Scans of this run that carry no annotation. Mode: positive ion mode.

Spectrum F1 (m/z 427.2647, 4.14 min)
[425.2145,999] | [149.0582,726] | [171.1010,709] | [425.2594,654] | [391.2612,545] | [215.1100,527] | [227.1657,490] | [228.0836,490] | [127.1120,472] | [256.0700,472] | [290.1149,472] | [226.0792,454] | [228.1316,454] | [277.1144,454]

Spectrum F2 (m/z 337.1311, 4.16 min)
[335.1835,999] | [186.0450,472] | [169.0837,454] | [171.1400,454] | [199.1296,454] | [207.0255,454] | [243.0307,436] | [258.1932,436] | [277.0615,436] | [217.1413,418] | [219.1293,418] | [283.0771,418] | [283.1473,418] | [301.2217,418]

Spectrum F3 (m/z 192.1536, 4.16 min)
[119.0495,999] | [91.0530,344] | [133.1032,186] | [167.9816,136] | [176.0779,130] | [109.0613,124] | [118.0597,124] | [120.0559,119] | [155.0398,119] | [100.0751,113] | [103.0504,113] | [128.0620,113] | [154.0759,113] | [170.9684,113]

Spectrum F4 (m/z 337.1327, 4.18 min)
[335.2209,999] | [163.0806,303] | [175.0952,273] | [272.1197,273] | [319.2509,273] | [209.1910,262] | [318.1755,262] | [110.0706,252] | [269.8908,252] | [179.1402,242] | [95.0463,222] | [135.1201,222] | [193.1297,222] | [234.0888,222]

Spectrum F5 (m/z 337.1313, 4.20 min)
[335.2200,999] | [335.1729,549] | [134.0660,350] | [239.1871,325] | [131.0832,312] | [261.1503,312] | [266.2579,312] | [147.0383,300] | [303.1986,300] | [318.1222,300] | [139.1080,287] | [197.0198,287] | [321.9029,287] | [105.0292,275]

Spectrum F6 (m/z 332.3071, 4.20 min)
[149.0592,999] | [105.0344,256] | [314.2744,168] | [256.1463,101] | [150.0642,86] | [190.0993,86] | [315.1787,86] | [149.1043,74] | [131.0172,69] | [165.1283,65] | [251.1686,62] | [281.0569,62] | [232.0935,60] | [330.2406,60]

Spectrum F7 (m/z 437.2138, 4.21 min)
[377.1554,999] | [435.2662,662] | [235.1326,322] | [317.1354,223] | [378.1544,209] | [133.1031,156] | [295.1556,138] | [423.2240,127] | [191.1080,120] | [203.0739,117] | [435.1971,117] | [131.0867,113] | [172.1323,106] | [268.1493,103]

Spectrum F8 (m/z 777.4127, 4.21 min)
[195.1183,999] | [365.1366,920] | [219.1321,894] | [237.1600,815] | [593.8450,815] | [742.5846,815] | [432.9815,789] | [632.3621,789] | [709.4319,789] | [458.9173,763] | [689.2967,763] | [111.0615,737] | [169.0655,737] | [297.1807,737]

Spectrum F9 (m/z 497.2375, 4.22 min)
[261.1101,999] | [259.0943,508] | [262.1102,124] | [495.3326,100] | [260.0981,97] | [211.0757,76] | [91.0554,73] | [301.1490,73] | [416.6807,73] | [103.0524,70] | [135.1131,70] | [207.1409,70] | [271.1693,70] | [296.1089,70]

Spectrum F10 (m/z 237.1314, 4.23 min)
[163.0750,999] | [105.0335,551] | [115.0761,350] | [189.0454,72] | [106.0355,70] | [185.0781,70] | [142.0759,67] | [95.0559,65] | [163.0273,65] | [116.0806,62] | [164.0818,62] | [203.1759,62] | [97.0615,57] | [125.0959,54]

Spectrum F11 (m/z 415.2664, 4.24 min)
[171.1005,999] | [227.1284,732] | [189.1100,409] | [125.0974,363] | [261.1082,363] | [259.0923,346] | [397.2215,335] | [260.0943,193] | [201.1632,170] | [169.0991,153] | [285.1514,153] | [296.1021,153] | [209.1248,148] | [321.2433,148]

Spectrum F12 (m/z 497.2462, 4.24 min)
[261.1089,999] | [259.0946,835] | [262.1153,218] | [260.0947,211] | [153.0681,107] | [463.3041,101] | [119.0468,94] | [134.1143,90] | [184.1138,90] | [272.1196,84] | [93.0660,80] | [97.0688,80] | [121.1025,80] | [257.1209,80]

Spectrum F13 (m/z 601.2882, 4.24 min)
[365.1364,999] | [366.1425,333] | [261.1096,190] | [259.0934,187] | [167.0691,112] | [262.1200,81] | [305.1384,78] | [481.4980,75] | [601.2924,73] | [149.0921,70] | [197.0812,70] | [325.1141,70] | [132.1004,65] | [145.0608,65]

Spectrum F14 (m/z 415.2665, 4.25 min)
[189.1115,999] | [227.1280,999] | [171.1007,864] | [261.1088,705] | [125.0962,487] | [397.2225,470] | [262.1151,378] | [228.1316,327] | [153.0894,269] | [135.1132,235] | [258.0974,227] | [251.0867,218] | [268.1526,218] | [121.1013,210]

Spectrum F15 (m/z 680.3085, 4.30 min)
[365.1353,999] | [337.1047,522] | [366.1417,282] | [338.1021,163] | [471.1937,113] | [227.0547,83] | [677.3730,79] | [207.1142,66] | [349.2270,66] | [111.0489,60] | [409.5042,60] | [425.7719,60] | [243.0988,58] | [243.1422,58]

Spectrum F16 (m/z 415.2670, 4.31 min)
[227.1280,999] | [171.1009,480] | [189.1114,232] | [261.1120,194] | [228.1285,179] | [153.0883,170] | [125.0973,155] | [209.1186,134] | [397.2183,112] | [143.1088,103] | [97.1002,88] | [235.1348,86] | [245.1405,86] | [260.1359,69]

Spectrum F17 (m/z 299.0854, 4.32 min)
[281.0522,999] | [282.0511,507] | [267.0041,444] | [257.2446,354] | [283.0456,233] | [227.0187,211] | [205.0192,201] | [248.9888,201] | [155.1040,190] | [107.0485,185] | [297.1291,180] | [275.2593,174] | [235.0630,164] | [193.1273,153]

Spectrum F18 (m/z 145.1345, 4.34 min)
[103.0756,999] | [117.0911,467] | [109.1021,317] | [115.0747,289] | [127.1164,126] | [100.0809,103] | [98.0992,93] | [105.0809,93] | [125.0936,93] | [101.9493,89] | [122.0262,89] | [104.0788,84]

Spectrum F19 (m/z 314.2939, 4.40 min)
[149.0592,999] | [105.0320,302] | [278.2497,274] | [150.0637,114] | [279.2491,84] | [125.9959,62] | [259.2516,60] | [167.0705,58] | [149.0904,56] | [166.1312,56] | [185.8849,56] | [192.0891,54] | [200.0929,54] | [179.0800,51]

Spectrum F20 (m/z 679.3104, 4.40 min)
[365.1356,999] | [337.1031,546] | [366.1379,228] | [351.2250,180] | [199.1070,112] | [338.1064,112] | [121.0614,88] | [123.0783,71] | [376.9764,69] | [328.9358,66] | [355.9616,66] | [628.3386,66] | [321.1897,64] | [677.3854,64]

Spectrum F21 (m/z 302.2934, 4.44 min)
[266.2476,999] | [236.2363,247] | [183.1771,166] | [246.2240,148] | [267.2510,127] | [249.2208,107] | [284.2621,104] | [264.2347,101] | [285.1647,101] | [282.0563,88] | [242.1159,86] | [273.1404,83] | [159.9650,78] | [300.0551,78]

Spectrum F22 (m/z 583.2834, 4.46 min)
[581.3734,999] | [133.0878,955] | [177.1102,910] | [143.0871,733] | [124.0833,711] | [190.1185,644] | [265.1624,644] | [468.6794,622] | [514.3317,622] | [569.3167,622] | [395.1126,600] | [203.1248,578] | [221.0848,578] | [325.6950,578]

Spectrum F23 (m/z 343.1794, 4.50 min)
[163.0761,999] | [105.0335,532] | [226.2154,211] | [164.0803,155] | [165.0798,83] | [255.0719,68] | [167.0448,52] | [220.1635,52] | [125.0937,48] | [305.1872,48] | [155.1041,46] | [266.1119,46] | [303.0399,46] | [199.0678,44]

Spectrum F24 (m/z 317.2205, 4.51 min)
[149.0604,999] | [105.0327,540] | [111.0436,308] | [129.0538,246] | [153.1257,197] | [150.0630,183] | [299.1865,154] | [281.1758,147] | [301.1801,118] | [117.0745,88] | [135.1173,88] | [147.1154,88] | [123.0430,85] | [282.1670,82]

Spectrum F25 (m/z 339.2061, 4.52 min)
[337.1041,999] | [321.2055,60] | [211.0960,51] | [109.1027,49] | [117.0035,48] | [105.0378,46] | [278.2105,46] | [309.6859,44] | [107.0832,42] | [323.1168,42] | [137.1196,40] | [151.1115,40] | [260.1584,40] | [235.1394,38]

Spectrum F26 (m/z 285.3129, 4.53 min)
[240.2322,999] | [241.2368,118] | [137.0614,66] | [95.0821,49] | [251.2072,49] | [283.1524,47] | [246.1030,43] | [113.0605,42] | [234.2013,42] | [238.2225,42] | [249.1486,40] | [253.1133,39] | [164.9980,37] | [176.1517,36]

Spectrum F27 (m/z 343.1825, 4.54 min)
[163.0766,999] | [105.0340,440] | [164.0768,180] | [183.1035,78] | [109.1001,74] | [246.1150,60] | [145.1063,58] | [261.0828,56] | [274.1436,54] | [284.1719,54] | [123.0828,52] | [203.1816,52] | [206.0911,52] | [165.0695,50]

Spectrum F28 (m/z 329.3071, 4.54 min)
[149.0594,999] | [105.0329,273] | [293.2155,164] | [129.1058,140] | [266.2465,129] | [279.1934,125] | [180.0894,109] | [184.0976,105] | [165.0572,101] | [203.1249,101] | [135.0785,98] | [265.0135,98] | [109.0642,94] | [153.0902,94]

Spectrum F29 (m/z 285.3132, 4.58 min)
[240.2310,999] | [241.2380,185] | [283.1699,110] | [177.1586,85] | [95.0909,79] | [147.0769,79] | [281.6973,79] | [183.1736,75] | [184.0464,75] | [200.1353,75] | [209.1278,75] | [219.0869,75] | [244.9437,75] | [110.1103,72]

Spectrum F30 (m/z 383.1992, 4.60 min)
[121.1016,999] | [323.1458,663] | [119.0859,449] | [347.2175,418] | [381.1836,377] | [169.1225,367] | [381.2190,367] | [241.1468,347] | [287.2638,285] | [183.1117,275] | [201.1351,275] | [368.2498,275] | [111.0825,265] | [181.0861,265]

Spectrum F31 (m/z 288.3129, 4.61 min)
[106.0864,999] | [241.2374,650] | [272.2617,604] | [286.2987,453] | [254.2516,441] | [138.1436,407] | [253.1799,372] | [284.1855,348] | [271.2022,337] | [113.0356,314] | [123.1225,302] | [129.0878,302] | [232.1825,302] | [236.2393,302]

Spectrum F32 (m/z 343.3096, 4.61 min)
[240.2329,999] | [163.0751,326] | [241.2358,176] | [105.0334,110] | [164.0791,33] | [106.0359,21]

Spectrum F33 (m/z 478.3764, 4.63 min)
[316.2860,999] | [317.2864,222] | [298.2712,139] | [441.2520,109] | [168.1182,106] | [151.1099,102] | [443.2731,102] | [264.2051,98] | [280.2697,95] | [105.0704,91] | [292.2183,91] | [360.2247,91] | [399.3290,91] | [121.0707,88]

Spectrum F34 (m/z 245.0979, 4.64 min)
[111.0846,999] | [115.0754,930] | [225.0929,930] | [186.1319,861] | [190.1104,826] | [142.1186,792] | [144.0020,792] | [173.8767,792] | [203.0683,792] | [111.0427,758] | [165.1284,758] | [180.1269,758] | [198.1835,758] | [232.1037,758]

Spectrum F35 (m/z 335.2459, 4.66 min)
[105.0361,999] | [333.1742,922] | [150.0634,845] | [149.0591,820] | [151.0675,513] | [133.0894,359] | [317.1655,333] | [189.0892,320] | [243.1298,320] | [275.0761,320] | [319.2758,320] | [91.0530,308] | [141.0729,308] | [155.0992,308]

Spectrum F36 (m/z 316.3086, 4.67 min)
[149.0600,999] | [105.0330,446] | [150.0634,310] | [280.2631,273] | [175.1478,95] | [314.2335,91] | [278.1248,88] | [279.0273,84] | [106.0673,81] | [214.2194,81] | [215.0691,81] | [260.1681,81] | [261.1182,81] | [307.6670,81]

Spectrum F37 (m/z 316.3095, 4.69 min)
[149.0597,999] | [105.0338,369] | [150.0622,158] | [280.2594,119] | [281.2636,102] | [279.1969,97] | [106.0370,86] | [223.1650,71] | [193.1156,69] | [181.1235,66] | [290.6807,64] | [316.3128,61] | [238.2502,58] | [298.2828,58]

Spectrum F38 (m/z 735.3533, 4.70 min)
[691.3063,999] | [714.3198,808] | [245.1460,744] | [538.1520,701] | [177.1216,616] | [232.9708,616] | [561.2472,616] | [562.0444,616] | [256.1655,595] | [366.8014,595] | [477.0976,595] | [712.6823,595] | [499.9690,552] | [598.6760,552]

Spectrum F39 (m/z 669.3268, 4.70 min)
[169.1012,999] | [667.3672,999] | [163.0730,914] | [181.0887,808] | [316.2859,765] | [337.1920,723] | [141.0680,638] | [256.1305,617] | [382.9711,595] | [378.2325,574] | [642.5576,574] | [135.0826,553] | [153.1026,553] | [251.1687,553]

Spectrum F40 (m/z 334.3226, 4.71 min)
[149.0605,999] | [316.2841,409] | [105.0353,372] | [317.2904,242] | [135.1201,223] | [280.2630,205] | [150.0624,190] | [315.1753,186] | [109.1028,177] | [279.1883,172] | [297.1363,153] | [181.0647,144] | [196.1362,144] | [225.1147,144]

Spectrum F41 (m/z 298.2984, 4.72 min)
[280.2632,999] | [281.2676,205] | [257.2499,163] | [250.2528,92] | [278.2511,71] | [251.2552,64] | [183.0995,57] | [263.2295,55] | [261.2150,52] | [262.2555,52] | [123.0806,48] | [95.0844,47] | [261.1837,47] | [268.2684,47]

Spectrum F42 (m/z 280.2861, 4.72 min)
[262.2479,999] | [250.2535,981] | [278.2517,754] | [251.2600,490] | [133.0802,473] | [133.0091,456] | [93.0564,438] | [109.0993,438] | [177.1321,438] | [259.7257,438] | [186.2104,421] | [247.1672,421] | [149.0247,403] | [239.1994,403]

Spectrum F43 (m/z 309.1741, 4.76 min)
[137.0601,999] | [277.1237,700] | [161.0591,606] | [255.1021,568] | [185.0963,563] | [162.0686,549] | [235.0761,544] | [229.0867,469] | [133.0651,393] | [147.0459,383] | [115.0549,374] | [216.1159,331] | [187.0761,294] | [207.0758,284]

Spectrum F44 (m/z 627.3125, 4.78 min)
[625.3623,999] | [109.0641,935] | [305.2132,902] | [141.0918,870] | [150.0867,870] | [429.1096,870] | [351.1989,838] | [551.2647,838] | [293.1410,806] | [349.1972,806] | [393.9082,806] | [593.8499,806] | [131.0844,773] | [133.0986,773]

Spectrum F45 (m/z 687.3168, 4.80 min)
[251.0741,999] | [268.1559,888] | [167.1074,860] | [556.3460,833] | [446.5019,777] | [181.1234,749] | [344.1370,749] | [374.2063,721] | [454.2782,721] | [151.0773,694] | [229.1399,694] | [252.1716,694] | [259.0661,694] | [616.3610,694]

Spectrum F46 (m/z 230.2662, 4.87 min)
[228.2666,999] | [212.2364,566] | [105.0331,358] | [149.0582,243] | [155.0713,202] | [179.0011,179] | [196.1418,173] | [169.9898,156] | [201.1633,150] | [173.0937,144] | [187.1015,144] | [129.9703,139] | [118.9688,133] | [175.1190,133]

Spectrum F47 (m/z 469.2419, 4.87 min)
[467.2762,999] | [467.3221,899] | [409.1868,799] | [365.1573,774] | [107.0854,724] | [233.0740,724] | [141.1178,699] | [290.1963,699] | [247.1080,674] | [101.0581,649] | [210.1007,649] | [191.9488,624] | [234.0463,624] | [331.1901,624]

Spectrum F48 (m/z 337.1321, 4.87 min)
[319.1856,999] | [195.0990,604] | [335.2220,604] | [160.0758,558] | [186.0478,558] | [207.1343,558] | [313.1667,558] | [301.2183,534] | [239.2395,511] | [321.2649,511] | [224.1166,488] | [331.2046,488] | [95.0482,465] | [102.0619,465]

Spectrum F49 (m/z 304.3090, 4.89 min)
[286.2755,999] | [268.2619,618] | [256.2586,350] | [269.2660,242] | [122.0818,186] | [287.2777,160] | [289.1574,130] | [95.0851,117] | [203.9987,117] | [289.2250,117] | [163.0223,112] | [129.0652,108] | [159.0737,108] | [185.0749,108]

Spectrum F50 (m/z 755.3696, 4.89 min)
[195.1144,999] | [131.0880,880] | [753.4147,809] | [350.2237,761] | [314.1808,737] | [753.2917,737] | [595.6929,713] | [686.8495,690] | [143.0826,666] | [194.1045,666] | [633.1178,666] | [167.0803,642] | [196.1223,642] | [215.1304,642]

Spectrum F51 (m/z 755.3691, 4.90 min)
[369.8845,999] | [195.1119,899] | [254.1538,859] | [131.0869,819] | [495.8609,699] | [373.1969,679] | [395.1667,679] | [441.0782,659] | [753.3890,639] | [211.1134,599] | [378.8861,599] | [753.4622,599] | [217.1238,579] | [571.5394,579]

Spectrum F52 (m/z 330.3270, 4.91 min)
[149.0597,999] | [105.0327,258] | [279.2328,203] | [150.0623,183] | [265.2129,139] | [253.0818,89] | [295.2794,86] | [297.2411,86] | [239.0980,78] | [155.1042,75] | [229.1899,72] | [107.0442,69] | [116.9090,67] | [135.0785,67]

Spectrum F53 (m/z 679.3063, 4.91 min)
[365.1372,999] | [337.1050,602] | [366.1397,325] | [338.1086,129] | [152.0662,60] | [380.2031,54] | [99.0475,50] | [225.0431,50] | [335.2271,50] | [533.3201,50] | [171.0802,48] | [179.0345,48] | [432.2694,48] | [487.1424,48]

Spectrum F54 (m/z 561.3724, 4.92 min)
[373.2198,999] | [543.3150,828] | [387.2386,541] | [525.3073,522] | [213.1120,503] | [355.2098,493] | [227.1258,474] | [401.2154,474] | [369.2259,429] | [415.2353,342] | [544.3199,290] | [245.1400,261] | [374.2268,261] | [505.3491,177]

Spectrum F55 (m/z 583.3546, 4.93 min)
[365.1404,999] | [581.3021,894] | [563.3793,815] | [157.0191,762] | [354.6502,736] | [448.6598,736] | [111.0846,684] | [159.1138,684] | [227.1387,684] | [269.0683,684] | [340.1726,657] | [235.0449,631] | [303.9746,631] | [311.1082,631]

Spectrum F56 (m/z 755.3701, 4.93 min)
[195.1147,999] | [131.0845,859] | [117.0681,789] | [253.1580,754] | [365.1401,684] | [724.5031,543] | [153.0927,526] | [114.0588,508] | [227.1530,508] | [277.1640,508] | [511.5357,508] | [566.6777,508] | [221.1258,491] | [254.1670,491]

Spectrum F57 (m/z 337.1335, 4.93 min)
[335.2180,999] | [163.0730,333] | [255.1069,250] | [321.2006,240] | [149.1165,231] | [307.1825,231] | [189.0263,222] | [256.1081,222] | [319.1883,222] | [327.7724,222] | [151.0089,203] | [151.0701,203] | [177.1242,203] | [189.0509,203]

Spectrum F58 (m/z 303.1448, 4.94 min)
[250.1833,999] | [165.0952,789] | [175.1294,736] | [109.1028,710] | [143.1087,710] | [235.1394,710] | [296.1568,710] | [123.0850,684] | [179.1089,684] | [276.1521,684] | [261.1122,657] | [292.0857,657] | [91.0573,631] | [107.0483,631]

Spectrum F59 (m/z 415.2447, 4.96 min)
[119.0860,999] | [135.0816,174] | [120.0896,148] | [107.0859,96] | [197.1187,94] | [281.1421,92] | [108.0886,79] | [111.0796,64] | [285.1415,60] | [338.0565,58] | [91.0535,56] | [116.0657,56] | [132.1004,56] | [289.1776,56]

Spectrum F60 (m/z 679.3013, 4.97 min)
[365.1368,999] | [337.1058,540] | [366.1375,259] | [338.1060,97] | [677.3910,89] | [403.0125,72] | [267.1151,70] | [219.1146,64] | [677.3058,62] | [475.0284,60] | [495.8034,60] | [459.6718,58] | [475.2556,58] | [282.3250,52]

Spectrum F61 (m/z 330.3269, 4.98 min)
[149.0594,999] | [294.2793,982] | [295.2808,345] | [312.2886,160] | [264.2682,151] | [265.2726,107] | [105.0336,95] | [228.2356,93] | [211.2042,87] | [296.2790,80] | [95.0861,74] | [150.0677,71] | [163.0730,56] | [277.2531,56]

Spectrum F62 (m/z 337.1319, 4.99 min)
[335.2179,999] | [153.0632,312] | [328.1649,281] | [128.9906,250] | [291.1927,250] | [195.0712,239] | [211.1740,239] | [236.1038,239] | [105.0329,229] | [151.0602,229] | [183.0578,229] | [319.2651,229] | [206.0426,219] | [229.1477,219]

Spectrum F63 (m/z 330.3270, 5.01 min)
[149.0603,999] | [105.0317,270] | [311.0521,117] | [294.2864,102] | [199.1100,83] | [277.2141,83] | [261.1265,80] | [273.1505,80] | [295.2341,77] | [107.0874,71] | [189.1126,71] | [191.0381,71] | [239.1257,71] | [328.2082,71]

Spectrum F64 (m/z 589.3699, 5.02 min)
[401.2180,999] | [227.1277,808] | [571.3090,699] | [415.2314,646] | [383.2070,598] | [553.3019,573] | [213.1134,394] | [402.2209,296] | [397.2226,287] | [384.2141,274] | [572.3135,234] | [416.2402,182] | [554.3035,162] | [398.2232,143]

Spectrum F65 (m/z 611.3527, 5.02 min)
[609.3242,999] | [149.0947,788] | [609.2603,673] | [365.1300,653] | [560.7866,596] | [560.3253,576] | [561.3778,576] | [341.2994,557] | [105.0732,538] | [356.6938,538] | [352.2170,519] | [187.1151,500] | [235.1381,500] | [401.1587,500]

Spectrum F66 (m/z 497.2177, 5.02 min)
[261.1098,999] | [259.1782,266] | [312.1330,266] | [459.3223,266] | [107.0093,247] | [134.1098,247] | [161.1290,247] | [463.3509,247] | [95.0889,238] | [135.0786,238] | [193.1571,238] | [171.1088,228] | [379.1378,228] | [432.3531,228]

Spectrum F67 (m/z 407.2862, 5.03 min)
[389.2431,999] | [121.0393,726] | [405.2245,420] | [390.2484,397] | [365.1370,386] | [123.0455,352] | [307.1965,341] | [142.0831,295] | [251.1971,295] | [278.1414,295] | [172.0464,284] | [183.1386,284] | [381.1807,284] | [133.0849,272]

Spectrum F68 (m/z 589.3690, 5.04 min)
[227.1289,999] | [553.3056,817] | [401.2155,782] | [571.3107,622] | [415.2352,472] | [383.2031,421] | [572.3180,313] | [397.2218,233] | [402.2162,223] | [337.1018,201] | [384.2206,188] | [213.1122,153] | [97.1016,144] | [121.0635,144]

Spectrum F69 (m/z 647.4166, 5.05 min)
[337.1055,999] | [303.1263,483] | [365.1390,339] | [183.1170,245] | [366.1418,241] | [149.0589,203] | [645.3811,190] | [411.2280,178] | [645.3357,169] | [598.6595,140] | [227.1314,131] | [465.2769,131] | [105.0337,114] | [644.4183,114]

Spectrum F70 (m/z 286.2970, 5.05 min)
[268.2639,999] | [269.2665,318] | [238.2521,160] | [250.2543,125] | [270.2737,56] | [197.1910,51] | [239.2553,50] | [233.1063,29] | [251.2433,27] | [262.1392,27] | [185.1187,22] | [240.2738,21]

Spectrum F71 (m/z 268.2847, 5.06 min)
[250.2518,999] | [214.2244,583] | [238.2515,583] | [107.0854,521] | [250.0828,521] | [251.2747,521] | [127.0807,500] | [240.2615,500] | [111.1202,479] | [167.0835,479] | [97.1041,458] | [137.1336,458] | [227.0548,458] | [239.2471,458]

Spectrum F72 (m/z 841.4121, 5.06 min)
[481.2229,999] | [279.1777,848] | [485.2354,621] | [482.1996,590] | [157.1005,560] | [105.0691,530] | [818.7670,530] | [131.0849,515] | [129.0697,484] | [245.1347,454] | [818.9035,454] | [706.5808,439] | [193.1018,408] | [224.1165,408]

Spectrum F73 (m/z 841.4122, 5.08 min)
[279.1718,999] | [481.2139,861] | [117.0732,758] | [91.0573,741] | [701.3267,706] | [143.0887,672] | [155.0852,655] | [421.2104,517] | [119.0924,500] | [299.0791,500] | [517.3710,500] | [838.4992,500] | [559.3796,482] | [696.8794,482]

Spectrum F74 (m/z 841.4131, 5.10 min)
[421.2033,999] | [195.1156,949] | [542.2413,924] | [227.1280,749] | [125.0982,724] | [768.9449,724] | [541.2373,699] | [106.0406,675] | [175.1110,675] | [321.1863,675] | [545.7981,650] | [685.7241,650] | [201.1462,625] | [786.0807,625]

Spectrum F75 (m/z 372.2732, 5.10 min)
[356.2127,999] | [370.2923,946] | [357.2129,340] | [341.1853,280] | [123.1136,233] | [235.1223,206] | [253.8667,200] | [340.1714,193] | [236.1270,186] | [326.9881,180] | [370.2299,180] | [107.0874,173] | [165.0670,160] | [185.1160,160]

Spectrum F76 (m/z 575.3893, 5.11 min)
[387.2389,999] | [557.3319,708] | [415.2322,602] | [369.2257,528] | [227.1274,502] | [337.1052,418] | [539.3199,393] | [388.2417,313] | [558.3354,292] | [245.1383,259] | [261.1091,217] | [125.0951,179] | [397.2192,161] | [228.1327,155]

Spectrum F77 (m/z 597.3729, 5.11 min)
[595.3458,999] | [389.2441,444] | [193.1221,395] | [197.1202,395] | [337.1145,395] | [301.1491,383] | [109.0716,370] | [137.0955,358] | [257.0762,358] | [143.0801,333] | [118.0791,321] | [213.1084,321] | [235.0997,321] | [241.1343,321]

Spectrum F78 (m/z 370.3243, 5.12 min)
[356.2120,999] | [368.2095,419] | [311.2276,392] | [357.2183,383] | [354.3020,357] | [368.1442,312] | [147.0792,241] | [98.0684,232] | [130.0518,232] | [251.1528,232] | [328.2031,232] | [119.0859,223] | [352.2542,214] | [356.1569,205]

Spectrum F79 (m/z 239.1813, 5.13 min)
[163.0762,999] | [105.0340,205] | [164.0789,144] | [106.0348,119] | [91.0554,67] | [123.0806,63] | [172.1010,61] | [117.0898,54] | [173.0570,54] | [227.1147,54] | [107.0853,52] | [183.1089,52] | [104.9746,50] | [151.0846,50]

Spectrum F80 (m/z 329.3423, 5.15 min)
[268.2643,999] | [149.0598,738] | [105.0336,203] | [269.2660,144] | [327.1898,106] | [127.1120,99] | [125.0626,87] | [113.0989,66] | [228.0955,64] | [123.0400,61] | [270.2663,61] | [293.0446,61] | [135.1247,59] | [217.0504,57]

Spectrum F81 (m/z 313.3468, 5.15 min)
[149.0598,999] | [268.2637,422] | [105.0329,245] | [150.0613,153] | [294.2826,150] | [279.2437,105] | [209.1132,93] | [295.2239,87] | [249.2251,84] | [131.0490,78] | [165.1364,78] | [195.1012,78] | [261.0667,78] | [296.2311,75]

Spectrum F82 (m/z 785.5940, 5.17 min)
[268.2642,999] | [371.3269,751] | [269.2666,201] | [372.3300,190] | [270.2691,38] | [211.2056,37] | [373.3315,24]

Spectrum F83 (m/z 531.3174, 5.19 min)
[119.0854,999] | [307.1134,183] | [91.0536,166] | [310.2396,166] | [397.1962,146] | [133.0643,143] | [120.0886,133] | [263.1367,133] | [235.1493,105] | [261.1081,105] | [264.0955,73] | [418.0786,73] | [157.0940,70] | [109.0987,68]

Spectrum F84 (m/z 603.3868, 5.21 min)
[415.2333,999] | [397.2224,540] | [227.1290,496] | [567.3162,369] | [585.3274,356] | [416.2357,248] | [365.1371,173] | [568.3185,129] | [586.3309,115] | [398.2255,101] | [549.3070,79] | [125.0972,63] | [261.1105,60] | [379.2129,58]

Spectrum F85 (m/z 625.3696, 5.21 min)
[337.1047,999] | [338.1071,358] | [125.0948,241] | [107.0859,156] | [337.2305,156] | [211.0834,144] | [227.1261,140] | [623.3510,124] | [263.1722,113] | [189.1129,109] | [283.1108,109] | [97.0650,105] | [185.1216,105] | [201.1195,101]

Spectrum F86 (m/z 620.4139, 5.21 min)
[415.2338,999] | [585.3249,707] | [337.1051,531] | [397.2216,382] | [227.1270,355] | [567.3206,317] | [125.0974,256] | [398.2221,226] | [586.3298,220] | [416.2383,217] | [568.3207,212] | [587.3395,171] | [171.1008,165] | [228.1301,143]

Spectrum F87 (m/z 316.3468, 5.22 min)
[149.0601,999] | [105.0337,160] | [150.0645,89] | [106.0867,77] | [314.3221,77] | [279.2366,74] | [219.2117,54] | [218.1474,52] | [153.0977,49] | [125.0648,44] | [225.1207,44] | [269.2705,44] | [276.1356,41] | [155.1473,40]

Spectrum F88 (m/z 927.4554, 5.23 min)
[923.0125,999] | [924.0175,999] | [627.2734,756] | [161.0949,615] | [567.2506,615] | [305.1910,525] | [221.1352,512] | [687.3099,487] | [365.2090,435] | [748.3150,435] | [447.2114,410] | [172.1115,359] | [247.9330,359] | [508.2421,359]

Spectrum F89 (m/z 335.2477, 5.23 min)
[149.0592,999] | [150.0614,967] | [151.0633,628] | [333.2050,612] | [293.1877,419] | [190.0555,403] | [197.1398,387] | [243.2163,387] | [251.1340,387] | [322.6561,387] | [333.1613,387] | [168.0975,371] | [300.2425,371] | [324.1506,371]

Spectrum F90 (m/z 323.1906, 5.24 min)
[321.1089,999] | [133.0647,555] | [176.0816,535] | [177.0884,457] | [151.0719,385] | [308.2936,346] | [321.2305,320] | [285.2890,313] | [259.1674,294] | [260.1733,294] | [203.1095,274] | [303.2331,261] | [105.0679,241] | [136.0484,241]

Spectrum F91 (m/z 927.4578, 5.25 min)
[924.0186,999] | [923.0104,976] | [133.0992,720] | [567.2449,674] | [305.1844,627] | [143.0824,592] | [507.2386,592] | [247.1432,581] | [194.1059,523] | [205.1005,465] | [221.1264,465] | [687.3077,442] | [192.0879,430] | [131.0866,407]

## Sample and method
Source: Homo sapiens
Acquired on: maXis
Sample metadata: material: skin swab
Study: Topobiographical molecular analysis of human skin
